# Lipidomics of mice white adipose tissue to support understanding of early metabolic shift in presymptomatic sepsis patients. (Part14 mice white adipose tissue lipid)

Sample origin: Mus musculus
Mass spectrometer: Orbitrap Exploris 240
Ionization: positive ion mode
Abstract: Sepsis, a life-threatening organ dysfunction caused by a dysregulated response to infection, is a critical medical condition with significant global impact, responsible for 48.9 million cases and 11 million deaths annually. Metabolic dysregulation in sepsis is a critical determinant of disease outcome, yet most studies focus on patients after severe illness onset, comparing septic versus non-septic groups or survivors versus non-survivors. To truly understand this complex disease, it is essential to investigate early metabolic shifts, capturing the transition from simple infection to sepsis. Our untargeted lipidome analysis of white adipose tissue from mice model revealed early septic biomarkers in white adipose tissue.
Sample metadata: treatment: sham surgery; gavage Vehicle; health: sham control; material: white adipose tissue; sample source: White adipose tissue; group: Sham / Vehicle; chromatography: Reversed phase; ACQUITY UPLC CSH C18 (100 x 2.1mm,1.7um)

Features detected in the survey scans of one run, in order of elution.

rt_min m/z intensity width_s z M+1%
0.91 506.267 2.7e6 3 1 32
0.91 210.087 2.3e6 3 1 9
0.91 433.177 2.2e6 3 1 23
0.91 704.515 8.9e5 5 1 36
0.91 263.121 8.6e5 4 - -
0.91 866.555 4.0e5 5 2 104
0.91 251.127 3.2e5 5 - -
0.91 430.259 2.9e5 3 - -
0.92 660.489 9.8e5 5 1 38
0.92 255.159 5.3e5 3 - -
0.92 297.206 4.2e5 3 - -
0.92 370.295 3.4e5 3 - -
0.92 265.080 2.6e5 4 - -
0.92 760.463 2.4e5 7 1 50
0.93 616.463 1.3e6 5 1 29
0.93 478.322 9.6e5 4 1 32
0.93 313.083 2.5e5 4 - -
0.94 572.437 1.3e6 5 1 32
0.94 416.119 9.0e5 7 1 29
0.94 350.173 3.1e5 3 - -
0.94 716.437 2.4e5 3 1 36
0.94 478.347 2.3e5 5 - -
0.95 528.410 1.3e6 7 1 24
0.95 238.087 3.5e5 7 - -
0.95 456.335 2.7e5 4 - -
0.96 303.152 2.6e5 3 - -
0.97 328.357 4.1e5 3 - -
0.97 850.608 2.4e5 5 1 56
0.98 484.384 1.3e6 8 1 24
0.98 806.583 4.9e5 5 1 43
0.98 425.775 4.2e5 7 2 55
0.98 302.305 2.6e5 3 - -
0.99 762.557 7.3e5 5 1 47
0.99 457.252 4.6e5 3 1 29
0.99 441.361 3.7e5 4 1 14
1.00 718.531 1.0e6 5 1 39
1.00 568.340 6.1e5 6 1 39
1.00 372.311 4.2e5 4 1 24
1.00 503.114 3.5e5 5 1 32
1.00 219.174 2.8e5 4 - -
1.02 674.505 1.2e6 5 1 37
1.02 442.295 4.6e5 3 1 26
1.03 850.542 8.6e5 7 1 52
1.03 285.161 4.7e5 4 - -
1.03 305.168 4.4e5 3 - -
1.03 229.099 4.0e5 3 - -
1.04 630.479 1.3e6 5 1 34
1.04 301.141 3.3e5 3 1 18
1.04 253.180 2.2e5 3 - -
1.05 526.293 5.5e5 3 - -
1.06 544.340 2.4e6 5 1 32
1.06 586.452 1.4e6 5 1 33
1.06 355.284 1.1e6 4 1 19
1.06 781.982 4.5e5 7 2 82
1.06 316.321 2.4e5 3 - -
1.06 357.049 2.3e5 5 - -
1.07 440.358 1.3e6 9 - -
1.08 227.022 1.8e6 3 - -
1.08 542.426 1.6e6 5 1 32
1.08 282.050 1.1e6 3 - -
1.08 226.042 1.0e6 3 - -
1.08 207.033 7.9e5 3 - -
1.08 322.078 7.6e5 3 - -
1.08 341.109 6.9e5 3 - -
1.08 283.031 6.1e5 5 - -
1.08 448.185 6.0e5 4 1 40
1.08 227.040 5.7e5 4 - -
1.08 250.038 4.2e5 4 - -
1.08 672.767 3.3e5 7 - -
1.08 478.177 3.0e5 5 - -
1.08 228.022 2.8e5 3 - -
1.08 249.059 2.8e5 3 - -
1.08 431.065 2.6e5 3 - -
1.08 473.064 2.4e5 4 - -
1.08 820.599 2.2e5 5 - -
1.09 202.078 2.1e6 5 1 16
1.09 498.400 1.7e6 5 1 23
1.09 248.059 1.4e6 3 - -
1.09 396.332 1.2e6 3 1 21
1.09 554.288 8.5e5 3 - -
1.09 406.138 7.9e5 3 - -
1.09 283.047 7.5e5 4 - -
1.09 420.154 5.1e5 5 - -
1.09 379.305 4.8e5 4 - -
1.09 393.106 4.8e5 3 - -
1.09 572.335 4.4e5 3 - -
1.09 549.045 4.3e5 3 - -
1.09 203.086 4.0e5 6 - -
1.09 369.199 3.8e5 3 - -
1.09 229.001 3.4e5 5 - -
1.09 776.573 3.2e5 5 1 42
1.09 397.098 2.2e5 3 - -
1.10 502.293 6.5e5 3 1 33
1.10 233.190 5.4e5 3 - -
1.11 454.374 1.4e6 5 1 26
1.11 335.279 1.3e6 3 1 21
1.11 620.358 1.0e6 3 1 36
1.11 564.295 7.2e5 5 1 45
1.11 732.547 4.7e5 7 1 40
1.11 592.327 4.5e5 2 - -
1.11 352.306 4.3e5 5 - -
1.11 437.168 3.6e5 5 - -
1.11 408.368 2.3e5 9 - -
1.12 251.143 7.7e5 5 1 15
1.14 424.342 1.3e6 3 1 26
1.14 478.293 6.7e5 3 1 32
1.14 327.174 4.1e5 5 - -
1.14 335.133 2.3e5 7 - -
1.14 384.347 2.2e5 3 - -
1.15 410.348 1.0e6 5 1 28
1.15 291.253 6.5e5 4 1 17
1.15 688.521 4.6e5 5 1 36
1.15 393.321 2.5e5 5 - -
1.16 530.288 1.6e6 4 1 27
1.17 349.295 6.8e5 5 1 22
1.17 644.494 4.7e5 6 1 35
1.17 366.321 4.0e5 5 1 20
1.17 482.324 2.7e5 4 - -
1.18 418.353 4.7e5 7 1 25
1.18 395.277 3.5e5 6 1 25
1.18 373.295 3.4e5 6 1 22
1.19 600.468 5.5e5 7 1 34
1.19 546.356 3.7e5 4 1 28
1.20 305.269 3.3e5 5 1 23
1.20 506.288 2.9e5 4 - -
1.22 556.442 6.0e5 5 1 29
1.22 386.399 3.5e5 3 - -
1.23 512.416 6.0e5 7 1 37
1.23 502.374 4.1e5 4 1 29
1.24 521.118 3.3e5 4 1 46
1.24 282.279 2.4e5 3 - -
1.26 458.348 6.3e5 4 1 25
1.27 457.252 8.0e5 3 1 31
1.27 468.389 6.6e5 6 1 22
1.27 281.295 3.8e5 4 1 21
1.27 359.125 3.8e5 6 1 18
1.27 415.187 2.8e5 5 - -
1.27 327.174 2.4e5 4 - -
1.29 414.321 9.6e5 4 1 29
1.29 397.295 4.7e5 4 1 20
1.30 284.331 8.7e5 4 1 21
1.30 417.336 3.7e5 3 1 32
1.31 330.337 1.4e6 4 1 21
1.31 398.326 3.8e5 4 1 27
1.31 353.268 3.3e5 3 - -
1.31 548.386 3.1e5 5 1 30
1.31 475.297 2.3e5 3 - -
1.32 370.295 1.6e6 4 1 25
1.32 227.128 5.7e5 4 1 14
1.32 207.174 2.9e5 3 - -
1.32 333.240 2.8e5 3 1 27
1.32 363.310 2.8e5 7 1 27
1.33 400.342 2.2e6 4 1 22
1.33 293.247 9.6e5 4 1 20
1.33 298.347 2.7e5 3 - -
1.34 523.359 6.9e5 4 1 21
1.36 600.468 3.8e5 5 1 33
1.36 482.137 2.7e5 3 1 37
1.36 447.099 2.4e5 3 1 40
1.38 317.247 3.5e5 3 1 25
1.39 494.137 7.0e5 3 1 46
1.39 556.442 5.3e5 3 1 31
1.39 309.242 4.7e5 5 1 26
1.40 449.079 1.9e6 3 1 38
1.40 431.068 1.3e6 4 1 37
1.40 466.105 5.3e5 2 - -
1.40 471.060 5.0e5 2 - -
1.40 251.047 3.7e5 3 - -
1.40 415.036 3.3e5 3 1 41
1.41 426.358 2.4e6 5 - -
1.41 270.315 1.1e6 5 - -
1.41 512.415 7.2e5 5 - -
1.42 526.431 5.9e5 12 - -
1.43 522.355 3.0e6 5 - -
1.43 227.022 2.9e6 4 - -
1.43 494.173 2.9e6 5 1 40
1.43 248.059 2.8e6 4 - -
1.43 207.033 2.3e6 3 - -
1.43 449.115 2.2e6 3 - -
1.43 203.086 1.7e6 5 - -
1.43 528.393 1.6e6 4 - -
1.43 341.109 1.4e6 5 - -
1.43 283.030 1.2e6 3 - -
1.43 250.038 1.1e6 3 - -
1.43 462.146 1.1e6 5 - -
1.43 241.074 1.0e6 3 - -
1.43 623.064 7.2e5 3 - -
1.43 227.450 6.5e5 3 - -
1.43 285.010 5.5e5 3 - -
1.44 226.042 1.4e6 4 - -
1.44 322.078 1.3e6 4 - -
1.44 375.096 1.2e6 4 - -
1.44 229.001 9.8e5 3 - -
1.44 227.040 9.5e5 4 - -
1.44 468.390 7.7e5 5 - -
1.44 482.405 5.5e5 18 - -
1.44 552.196 5.0e5 6 - -
1.44 570.458 5.0e5 12 - -
1.45 548.301 2.6e6 3 1 27
1.45 256.300 2.3e6 4 - -
